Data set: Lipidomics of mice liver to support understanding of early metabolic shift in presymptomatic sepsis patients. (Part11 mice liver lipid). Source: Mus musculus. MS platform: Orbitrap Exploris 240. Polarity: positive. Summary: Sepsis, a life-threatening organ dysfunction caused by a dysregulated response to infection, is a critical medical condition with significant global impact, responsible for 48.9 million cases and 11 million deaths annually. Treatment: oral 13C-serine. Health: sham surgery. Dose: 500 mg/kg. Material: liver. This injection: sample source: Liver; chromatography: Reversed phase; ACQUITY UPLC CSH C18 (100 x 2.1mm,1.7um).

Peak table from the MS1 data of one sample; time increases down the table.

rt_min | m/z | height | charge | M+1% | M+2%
3.14 | 785.598 | 3.9e5 | 1 | 52 | 48
3.14 | 818.566 | 3.7e5 | 1 | 57 | -
3.14 | 768.651 | 3.3e5 | - | - | -
3.14 | 825.534 | 3.3e5 | 1 | 69 | -
3.14 | 376.342 | 3.1e5 | - | - | -
3.14 | 768.578 | 2.9e5 | - | - | -
3.14 | 785.547 | 2.5e5 | 1 | 60 | -
3.14 | 931.534 | 2.5e5 | 1 | 43 | -
3.14 | 203.086 | 2.4e5 | - | - | -
3.14 | 737.100 | 2.4e5 | - | - | -
3.14 | 854.489 | 1.8e5 | - | - | -
3.14 | 857.495 | 1.8e5 | - | - | -
3.14 | 518.369 | 1.7e5 | - | - | -
3.14 | 1037.827 | 1.6e5 | - | - | -
3.15 | 511.256 | 1.2e6 | 1 | 27 | 5
3.15 | 847.516 | 2.9e5 | - | - | -
3.15 | 331.248 | 2.7e5 | - | - | -
3.15 | 780.517 | 2.4e5 | 1 | 42 | -
3.15 | 338.342 | 2.0e5 | 1 | 32 | -
3.15 | 718.501 | 1.9e5 | 1 | 45 | -
3.15 | 1006.719 | 1.6e5 | - | - | -
3.15 | 503.327 | 1.5e5 | - | - | -
3.15 | 665.530 | 1.5e5 | 1 | 67 | -
3.15 | 573.226 | 1.5e5 | - | - | -
3.15 | 614.484 | 1.4e5 | - | - | -
3.15 | 553.407 | 1.4e5 | - | - | -
3.16 | 579.245 | 2.3e5 | 1 | 35 | -
3.16 | 595.208 | 2.2e5 | 1 | 40 | -
3.16 | 440.358 | 1.7e5 | 1 | 29 | -
3.16 | 465.250 | 1.7e5 | 1 | 35 | -
3.16 | 892.542 | 1.4e5 | - | - | -
3.16 | 710.394 | 1.4e5 | - | - | -
3.16 | 804.489 | 1.4e5 | 1 | 67 | -
3.16 | 607.457 | 1.4e5 | - | - | -
3.17 | 784.684 | 5.8e5 | 1 | 46 | 13
3.17 | 769.672 | 4.8e5 | - | - | -
3.17 | 797.702 | 4.4e5 | - | - | -
3.17 | 274.274 | 1.7e5 | - | - | -
3.17 | 495.230 | 1.6e5 | - | - | -
3.17 | 424.342 | 1.4e5 | - | - | -
3.18 | 614.143 | 7.0e5 | 1 | 52 | 39
3.18 | 480.406 | 2.1e5 | 1 | 34 | -
3.18 | 470.369 | 1.4e5 | - | - | -
3.19 | 772.464 | 1.8e5 | 1 | 60 | -
3.19 | 716.401 | 1.7e5 | 1 | 55 | -
3.23 | 550.236 | 5.0e5 | 1 | 41 | 23
3.23 | 429.089 | 3.0e5 | 1 | 36 | 21
3.23 | 505.178 | 1.6e5 | - | - | -
3.23 | 449.115 | 1.4e5 | - | - | -
3.24 | 391.284 | 1.9e5 | 1 | 26 | -
3.24 | 413.266 | 1.7e5 | 1 | 28 | -
3.24 | 464.374 | 1.4e5 | - | - | -
3.25 | 582.207 | 5.8e5 | 1 | 49 | 37
3.25 | 559.131 | 3.3e5 | 1 | 46 | 27
3.25 | 575.105 | 2.6e5 | 1 | 40 | 46
3.25 | 447.099 | 2.0e5 | 1 | 31 | -
3.26 | 554.176 | 1.1e6 | 1 | 50 | 30
3.26 | 519.139 | 6.7e5 | 1 | 43 | 28
3.26 | 503.107 | 2.2e5 | 1 | 48 | -
3.26 | 596.223 | 1.9e5 | 1 | 51 | 46
3.26 | 220.935 | 1.5e5 | - | - | -
3.27 | 656.226 | 2.2e5 | - | - | -
3.27 | 755.560 | 2.0e5 | 1 | 44 | -
3.27 | 568.192 | 1.6e5 | 1 | 48 | -
3.27 | 524.130 | 1.6e5 | 1 | 49 | -
3.27 | 778.212 | 1.3e5 | - | - | -
3.28 | 611.168 | 1.7e5 | - | - | -
3.28 | 521.117 | 1.5e5 | - | - | -
3.29 | 526.431 | 2.1e5 | 1 | 36 | -
3.29 | 239.149 | 1.3e5 | - | - | -
3.30 | 671.445 | 1.5e5 | 1 | 40 | -
3.32 | 430.389 | 1.3e6 | 1 | 34 | 5
3.32 | 241.180 | 5.9e5 | 1 | 19 | -
3.32 | 388.342 | 5.4e5 | 1 | 30 | -
3.32 | 763.606 | 3.9e5 | 1 | 37 | -
3.32 | 414.358 | 3.0e5 | - | - | -
3.32 | 263.237 | 2.5e5 | - | - | -
3.32 | 295.263 | 2.3e5 | - | - | -
3.32 | 556.442 | 1.8e5 | - | - | -
3.32 | 242.121 | 1.7e5 | - | - | -
3.32 | 658.510 | 1.6e5 | 1 | 27 | -
3.32 | 540.447 | 1.4e5 | - | - | -
3.32 | 624.137 | 1.4e5 | - | - | -
3.38 | 452.446 | 2.4e5 | 1 | 35 | -
3.40 | 340.285 | 1.7e5 | 2 | 41 | -
3.42 | 478.178 | 1.0e6 | 1 | 43 | 24
3.42 | 297.082 | 2.1e5 | - | - | -
3.43 | 371.101 | 1.3e6 | 1 | 28 | 18
3.43 | 355.070 | 1.4e5 | 1 | 26 | -
3.44 | 656.226 | 2.9e5 | 1 | 63 | 23
3.44 | 593.158 | 1.8e5 | 1 | 56 | 30
3.44 | 431.068 | 1.5e5 | 1 | 42 | -
3.44 | 521.118 | 1.5e5 | - | - | -
3.45 | 538.145 | 3.7e5 | 1 | 48 | 31
3.45 | 630.173 | 1.3e5 | 1 | 56 | 54
3.46 | 490.426 | 2.2e5 | 1 | 37 | -
3.50 | 512.467 | 1.5e5 | 1 | 38 | -
3.50 | 558.405 | 1.3e5 | - | - | -
3.52 | 411.344 | 2.1e5 | 1 | 23 | -
3.53 | 655.450 | 1.5e5 | - | - | -
3.54 | 546.407 | 6.8e5 | 1 | 36 | 7
3.54 | 518.375 | 1.7e5 | 1 | 45 | -
3.55 | 368.425 | 7.8e5 | 1 | 27 | -
3.55 | 473.318 | 5.4e5 | 1 | 30 | -
3.56 | 566.176 | 5.3e5 | 1 | 58 | 33
3.56 | 555.362 | 2.8e5 | - | - | -
3.56 | 299.062 | 2.0e5 | - | - | -
3.56 | 584.451 | 1.7e5 | 1 | 27 | -
3.56 | 580.192 | 1.3e5 | 1 | 51 | -
3.61 | 478.178 | 1.6e5 | 1 | 38 | -
3.61 | 640.479 | 1.6e5 | 1 | 43 | -
3.61 | 355.070 | 1.3e5 | 1 | 36 | -
3.63 | 362.298 | 1.1e6 | 2 | 49 | -
3.65 | 562.402 | 2.7e5 | 1 | 35 | -
3.65 | 489.313 | 1.6e5 | 1 | 30 | -
3.66 | 838.559 | 1.9e5 | 1 | 69 | 22
3.67 | 518.376 | 1.2e6 | 1 | 37 | -
3.67 | 481.284 | 7.8e5 | 1 | 27 | -
3.67 | 560.423 | 3.2e5 | 1 | 44 | -
3.67 | 546.407 | 2.8e5 | 1 | 40 | -
3.67 | 407.316 | 2.2e5 | - | - | -
3.67 | 502.344 | 1.9e5 | 1 | 40 | -
3.67 | 498.262 | 1.3e5 | - | - | -
3.68 | 403.240 | 1.4e5 | - | - | -
3.68 | 480.406 | 1.4e5 | - | - | -
3.70 | 288.922 | 3.9e5 | - | - | -
3.73 | 716.229 | 1.3e6 | 1 | 69 | 30
3.73 | 297.082 | 1.2e6 | - | - | -
3.73 | 729.225 | 1.2e6 | - | - | -
3.73 | 778.581 | 6.6e5 | - | - | -
3.73 | 359.028 | 5.6e5 | - | - | -
3.73 | 528.411 | 4.2e5 | - | - | -
3.73 | 696.541 | 3.5e5 | - | - | -
3.73 | 670.241 | 2.9e5 | - | - | -
3.74 | 429.088 | 8.4e5 | - | - | -
3.74 | 355.070 | 8.0e5 | - | - | -
3.74 | 299.062 | 6.6e5 | - | - | -
3.74 | 463.131 | 5.9e5 | - | - | -
3.74 | 227.451 | 5.7e5 | - | - | -
3.74 | 360.363 | 5.4e5 | - | - | -
3.74 | 740.221 | 5.3e5 | - | - | -
3.74 | 225.043 | 4.6e5 | - | - | -
3.74 | 743.240 | 3.2e5 | - | - | -
3.74 | 408.369 | 3.2e5 | - | - | -
3.75 | 628.194 | 1.2e6 | 1 | 49 | 54
3.75 | 282.905 | 3.4e5 | - | - | -
3.76 | 388.394 | 1.2e6 | - | - | -
3.77 | 656.226 | 7.6e5 | - | - | -
3.78 | 634.151 | 2.4e5 | - | - | -
3.78 | 242.121 | 2.0e5 | - | - | -
3.78 | 368.425 | 1.8e5 | - | - | -
3.79 | 790.558 | 3.8e5 | - | - | -
3.79 | 720.874 | 1.4e5 | - | - | -
3.81 | 354.409 | 4.9e5 | 1 | 22 | -
3.81 | 640.478 | 2.1e5 | - | - | -
3.81 | 544.391 | 2.0e5 | - | - | -
3.82 | 572.421 | 6.0e5 | 1 | 43 | -
3.82 | 499.334 | 3.8e5 | 1 | 33 | -
3.85 | 814.559 | 1.4e5 | 1 | 60 | -
3.90 | 340.394 | 9.8e5 | 1 | 27 | -
3.91 | 860.544 | 3.0e5 | 1 | 57 | 15
3.91 | 360.324 | 2.6e5 | 1 | 25 | -
3.91 | 675.676 | 1.7e5 | 1 | 48 | -
3.91 | 560.423 | 1.4e5 | 1 | 36 | -
3.94 | 688.162 | 5.6e5 | 1 | 64 | 47
4.00 | 886.559 | 1.4e5 | 1 | 52 | -
4.01 | 371.240 | 2.1e5 | 1 | 20 | -
4.03 | 586.439 | 3.6e5 | 1 | 40 | 12
4.03 | 513.349 | 2.3e5 | 1 | 37 | -
4.03 | 732.222 | 1.9e5 | 1 | 66 | 49
4.03 | 720.540 | 1.3e5 | - | - | -
4.05 | 819.517 | 2.8e5 | 1 | 57 | -
4.05 | 841.499 | 2.7e5 | 1 | 57 | 14
4.05 | 857.465 | 1.7e5 | 1 | 50 | -
4.06 | 398.399 | 1.4e5 | 1 | 32 | -
4.09 | 606.476 | 3.3e5 | 1 | 34 | -
4.10 | 667.177 | 7.3e5 | 1 | 59 | 44
4.10 | 312.326 | 4.5e5 | 1 | 23 | -
4.10 | 297.279 | 3.1e5 | 1 | 20 | -
4.10 | 595.137 | 1.8e5 | 1 | 53 | 36
4.10 | 731.246 | 1.5e5 | 1 | 69 | 34
4.15 | 624.255 | 6.0e5 | 1 | 55 | 40
4.16 | 503.887 | 1.5e6 | 2 | 64 | -
4.16 | 1006.768 | 3.9e5 | 1 | 54 | 17
4.17 | 336.595 | 1.6e5 | - | - | -
4.18 | 336.260 | 1.3e5 | - | - | -
4.19 | 642.211 | 1.7e5 | 1 | 60 | 50
4.26 | 730.245 | 1.5e5 | 1 | 62 | -
4.27 | 812.544 | 1.6e5 | 1 | 47 | -
4.34 | 726.531 | 5.4e5 | 1 | 47 | 18
4.34 | 670.468 | 4.4e5 | 1 | 42 | 12
4.34 | 698.499 | 2.3e5 | 1 | 58 | -
4.34 | 796.549 | 1.7e5 | 1 | 58 | -
4.35 | 576.465 | 1.7e5 | 1 | 37 | -
4.38 | 783.110 | 1.8e5 | 1 | 79 | 66
4.38 | 804.227 | 1.7e5 | - | - | -
4.38 | 805.228 | 1.4e5 | 1 | 73 | 34
4.39 | 790.212 | 6.3e5 | 1 | 76 | 57
4.39 | 503.887 | 5.8e5 | 2 | 63 | -
4.40 | 1006.770 | 1.7e5 | 1 | 66 | 27
4.40 | 730.245 | 1.3e5 | 1 | 52 | 46
4.41 | 788.543 | 4.3e5 | 1 | 46 | 16
4.41 | 771.516 | 1.5e5 | 1 | 42 | -
4.41 | 496.472 | 1.4e5 | 1 | 39 | -
4.45 | 371.101 | 4.9e5 | 1 | 35 | 21
4.45 | 445.120 | 2.2e5 | 1 | 39 | -
4.46 | 580.228 | 2.1e5 | 1 | 47 | 27
4.48 | 422.399 | 6.0e5 | 1 | 26 | -
4.49 | 843.600 | 9.4e5 | 1 | 55 | 19
4.49 | 857.615 | 6.0e5 | 1 | 73 | 18
4.49 | 620.492 | 3.0e5 | 1 | 31 | -
4.49 | 806.507 | 2.5e5 | 1 | 52 | -
4.49 | 842.578 | 2.2e5 | - | - | -
4.49 | 828.565 | 2.0e5 | - | - | -
4.49 | 570.458 | 1.4e5 | - | - | -
4.49 | 219.174 | 1.3e5 | - | - | -
4.53 | 376.313 | 9.8e5 | 2 | 47 | -
4.53 | 751.619 | 9.0e5 | 1 | 57 | 16
4.53 | 823.605 | 2.9e5 | 1 | 43 | 25
4.53 | 852.555 | 1.4e5 | 1 | 57 | -
4.53 | 258.098 | 1.4e5 | - | - | -
4.55 | 595.137 | 3.6e5 | 1 | 57 | 47
4.55 | 640.195 | 3.0e5 | 1 | 62 | 43
4.55 | 412.306 | 1.4e5 | 2 | 46 | -
4.58 | 778.539 | 2.2e5 | 1 | 59 | -
4.59 | 554.442 | 1.5e6 | 1 | 34 | 10
4.59 | 658.439 | 2.4e5 | 1 | 48 | -
4.72 | 350.892 | 3.2e5 | - | - | -
4.73 | 781.187 | 1.1e6 | 1 | 77 | 74
4.73 | 445.120 | 8.1e5 | - | - | -
4.73 | 828.553 | 7.2e5 | - | - | -
4.73 | 790.248 | 6.4e5 | - | - | -
4.73 | 299.062 | 6.2e5 | - | - | -
4.73 | 227.452 | 4.7e5 | - | - | -
4.73 | 512.416 | 2.3e5 | - | - | -
4.74 | 371.102 | 7.9e5 | - | - | -
4.74 | 238.099 | 3.1e5 | - | - | -
4.74 | 220.935 | 2.3e5 | - | - | -
4.76 | 803.245 | 1.3e6 | - | - | -
4.76 | 355.070 | 7.3e5 | - | - | -
4.76 | 778.156 | 6.5e5 | - | - | -
4.76 | 359.028 | 4.3e5 | - | - | -
4.76 | 785.185 | 4.3e5 | - | - | -
4.76 | 227.447 | 3.7e5 | - | - | -
4.76 | 799.568 | 3.4e5 | - | - | -
4.77 | 778.325 | 7.3e5 | - | - | -
4.77 | 791.248 | 5.7e5 | 1 | 76 | -
4.77 | 836.958 | 4.5e5 | - | - | -
4.77 | 389.112 | 2.7e5 | - | - | -
4.78 | 817.263 | 4.1e5 | - | - | -
4.79 | 698.498 | 9.8e5 | 1 | 50 | -
4.79 | 653.441 | 6.8e5 | - | - | -
4.79 | 712.514 | 5.7e5 | 1 | 32 | -
4.80 | 338.342 | 1.8e5 | - | - | -
4.81 | 778.538 | 5.1e5 | - | - | -
4.81 | 418.880 | 1.5e5 | - | - | -
4.81 | 388.254 | 1.4e5 | - | - | -
4.83 | 838.559 | 8.8e5 | 1 | 50 | 19
4.83 | 554.197 | 1.8e5 | 1 | 30 | -
4.84 | 553.197 | 2.6e5 | - | - | -
4.84 | 843.515 | 1.5e5 | 1 | 55 | -
4.84 | 821.535 | 1.5e5 | - | - | -
4.85 | 751.619 | 9.0e5 | 1 | 46 | 14
4.85 | 376.313 | 5.2e5 | 2 | 55 | -
4.88 | 829.557 | 2.3e5 | - | - | -
4.90 | 804.223 | 1.3e5 | 1 | 56 | 62
4.91 | 745.154 | 1.6e5 | 1 | 75 | 53
4.91 | 783.110 | 1.6e5 | - | - | -
4.91 | 784.111 | 1.4e5 | - | - | -
4.91 | 785.108 | 1.3e5 | 1 | 53 | -
4.92 | 790.211 | 8.2e5 | 1 | 70 | 54
4.94 | 836.199 | 2.0e5 | 1 | 72 | 58
4.94 | 752.546 | 1.6e5 | 1 | 60 | -
4.94 | 696.483 | 1.5e5 | 1 | 49 | -
4.98 | 645.476 | 3.9e5 | 2 | 85 | -
4.98 | 430.653 | 1.6e5 | 3 | 78 | -
4.99 | 519.139 | 1.3e5 | 1 | 41 | 32
5.02 | 878.570 | 4.5e5 | 1 | 65 | 21
5.04 | 786.507 | 1.5e5 | 1 | 57 | -
5.09 | 469.365 | 4.1e5 | - | - | -
5.09 | 470.369 | 2.1e5 | 1 | 23 | -
5.09 | 430.377 | 2.0e5 | 1 | 22 | -
5.09 | 448.391 | 1.7e5 | 1 | 31 | -
5.10 | 429.373 | 4.2e5 | - | - | -
5.10 | 590.481 | 1.9e5 | 1 | 42 | -
5.11 | 772.549 | 1.1e6 | 1 | 50 | 18
5.15 | 778.538 | 1.4e6 | 1 | 53 | -
5.17 | 788.544 | 5.8e5 | 1 | 55 | -
5.17 | 900.559 | 1.5e5 | 1 | 56 | 28
5.17 | 672.454 | 1.4e5 | 1 | 41 | -
5.17 | 771.517 | 1.4e5 | - | - | -
5.17 | 599.504 | 1.3e5 | 1 | 31 | -
5.22 | 678.532 | 2.3e5 | 1 | 53 | -
5.24 | 686.181 | 3.7e5 | - | - | -
5.24 | 687.182 | 2.7e5 | 1 | 61 | 30
5.24 | 802.536 | 2.2e5 | 1 | 68 | -
5.24 | 669.155 | 1.4e5 | 1 | 67 | 46
5.27 | 783.110 | 3.3e5 | 1 | 70 | 62
5.27 | 818.241 | 1.8e5 | - | - | -
5.27 | 645.475 | 1.6e5 | 2 | 71 | -
5.29 | 790.211 | 1.2e6 | 1 | 72 | 61
5.29 | 804.226 | 4.2e5 | 1 | 79 | 71
5.29 | 767.135 | 3.6e5 | 1 | 56 | 49
5.29 | 798.563 | 2.5e5 | 1 | 53 | -
5.29 | 634.507 | 1.3e5 | 1 | 56 | -
5.30 | 819.242 | 1.7e5 | 1 | 82 | 32
5.31 | 462.147 | 5.1e5 | 1 | 41 | 30
5.31 | 701.559 | 2.2e5 | 1 | 46 | -
5.32 | 445.120 | 3.0e5 | 1 | 42 | 27
5.32 | 773.532 | 1.8e5 | 1 | 42 | -
5.32 | 795.515 | 1.4e5 | 1 | 33 | -
5.33 | 808.512 | 1.0e6 | 1 | 65 | 39
5.33 | 790.558 | 4.4e5 | 1 | 50 | 23
5.33 | 811.522 | 3.9e5 | 1 | 45 | 14
5.34 | 830.494 | 1.3e5 | 1 | 70 | -
5.35 | 426.431 | 1.6e5 | 1 | 30 | -
5.35 | 826.535 | 1.6e5 | 1 | 60 | -
5.37 | 807.563 | 2.4e5 | - | - | -
5.39 | 726.305 | 1.6e5 | 1 | 66 | -
5.41 | 698.274 | 8.2e5 | 1 | 71 | 46
5.41 | 593.158 | 4.7e5 | 1 | 59 | 35
5.41 | 684.454 | 3.6e5 | 1 | 37 | -
5.41 | 912.198 | 2.6e5 | - | - | -
5.41 | 913.198 | 2.5e5 | 1 | 85 | 49
5.41 | 611.364 | 1.5e5 | - | - | -
5.42 | 704.520 | 1.9e5 | 1 | 34 | -
5.42 | 940.229 | 1.5e5 | 1 | 74 | 53
5.42 | 762.507 | 1.5e5 | 1 | 43 | -
5.44 | 716.230 | 1.6e5 | 1 | 65 | 47
5.49 | 557.457 | 4.5e5 | 1 | 43 | 10
5.49 | 630.546 | 4.4e5 | 1 | 46 | -
5.49 | 736.492 | 1.6e5 | 1 | 47 | -
5.50 | 897.481 | 2.6e5 | 1 | 44 | 17
5.50 | 837.621 | 2.4e5 | 1 | 44 | 28
5.52 | 754.538 | 1.2e6 | 1 | 56 | 16
5.52 | 859.533 | 5.2e5 | 1 | 53 | 20
5.52 | 790.212 | 4.4e5 | 1 | 64 | 54
5.52 | 881.515 | 4.2e5 | 1 | 52 | 17
5.52 | 599.504 | 3.7e5 | 1 | 49 | 10
5.53 | 762.180 | 5.5e5 | 1 | 69 | 59
5.53 | 818.241 | 1.6e5 | 1 | 64 | 60
5.54 | 517.903 | 5.9e5 | 2 | 74 | -
5.54 | 804.225 | 1.6e5 | 1 | 69 | 56
5.54 | 1034.797 | 1.4e5 | 1 | 61 | 27
5.61 | 738.506 | 3.1e5 | 1 | 44 | -
5.62 | 768.555 | 2.6e5 | 1 | 46 | -
5.64 | 777.573 | 1.4e5 | - | - | -
5.64 | 934.029 | 1.4e5 | - | - | -
5.65 | 940.229 | 2.8e5 | 1 | 86 | 81
5.65 | 968.261 | 1.8e5 | 1 | 76 | 74
5.66 | 912.197 | 3.6e5 | 1 | 85 | 78
5.66 | 612.200 | 1.7e5 | 1 | 52 | 41
5.66 | 868.525 | 1.5e5 | - | - | -
5.67 | 625.520 | 2.3e5 | 1 | 65 | -
5.67 | 914.522 | 2.2e5 | 1 | 49 | 42
5.68 | 902.575 | 1.3e6 | 1 | 62 | 26
5.68 | 852.553 | 1.0e6 | 1 | 57 | -
5.68 | 754.566 | 4.2e5 | 1 | 48 | 20
5.68 | 726.530 | 2.9e5 | 1 | 50 | 21
5.68 | 885.549 | 2.6e5 | 1 | 70 | -
5.68 | 758.222 | 1.6e5 | - | - | -
5.69 | 698.499 | 3.8e5 | 1 | 60 | 15
5.69 | 907.532 | 2.7e5 | 1 | 63 | 21
5.69 | 923.498 | 1.5e5 | 1 | 79 | -
5.69 | 740.547 | 1.4e5 | 1 | 48 | 101
5.70 | 784.516 | 5.0e5 | 1 | 61 | 43
5.70 | 787.522 | 2.0e5 | 1 | 53 | -
5.70 | 835.533 | 1.8e5 | 1 | 45 | -
5.71 | 802.536 | 1.7e5 | 1 | 60 | -
5.73 | 484.384 | 1.6e5 | 1 | 35 | -
5.74 | 742.245 | 5.0e5 | - | - | -
5.74 | 743.245 | 4.0e5 | 1 | 76 | 34
5.74 | 752.521 | 2.8e5 | 1 | 37 | 25
5.74 | 812.523 | 2.1e5 | 1 | 68 | -
5.74 | 719.289 | 1.8e5 | - | - | -
5.74 | 864.230 | 1.3e5 | - | - | -
5.75 | 836.199 | 3.1e5 | - | - | -
5.75 | 714.216 | 1.8e5 | 1 | 61 | 58
5.75 | 865.230 | 1.4e5 | 1 | 57 | -
5.75 | 630.546 | 1.3e5 | - | - | -
5.76 | 837.199 | 2.9e5 | 1 | 69 | 41
5.76 | 557.457 | 2.2e5 | 1 | 36 | -
5.81 | 968.260 | 3.0e5 | 1 | 88 | 78
5.83 | 912.197 | 5.6e5 | 1 | 81 | 68
5.83 | 941.230 | 3.0e5 | 1 | 74 | 43
5.83 | 940.228 | 3.0e5 | - | - | -
5.84 | 689.559 | 5.2e5 | 1 | 42 | 11
5.85 | 655.249 | 1.4e5 | 1 | 63 | -
5.87 | 800.580 | 3.7e5 | 1 | 60 | 20
5.87 | 654.247 | 2.0e5 | - | - | -
5.88 | 902.575 | 3.6e5 | 1 | 56 | 22
5.89 | 878.575 | 4.9e5 | 1 | 59 | 23
5.89 | 861.549 | 1.4e5 | 1 | 55 | -
5.91 | 517.903 | 2.9e5 | 2 | 79 | -
5.95 | 790.212 | 3.1e5 | 1 | 77 | 50
5.96 | 762.180 | 5.9e5 | 1 | 67 | 61
5.96 | 756.644 | 1.6e5 | - | - | -
5.98 | 593.157 | 1.6e5 | 1 | 56 | 47
6.01 | 972.724 | 1.5e5 | - | - | -
6.03 | 557.455 | 1.7e5 | 1 | 46 | -
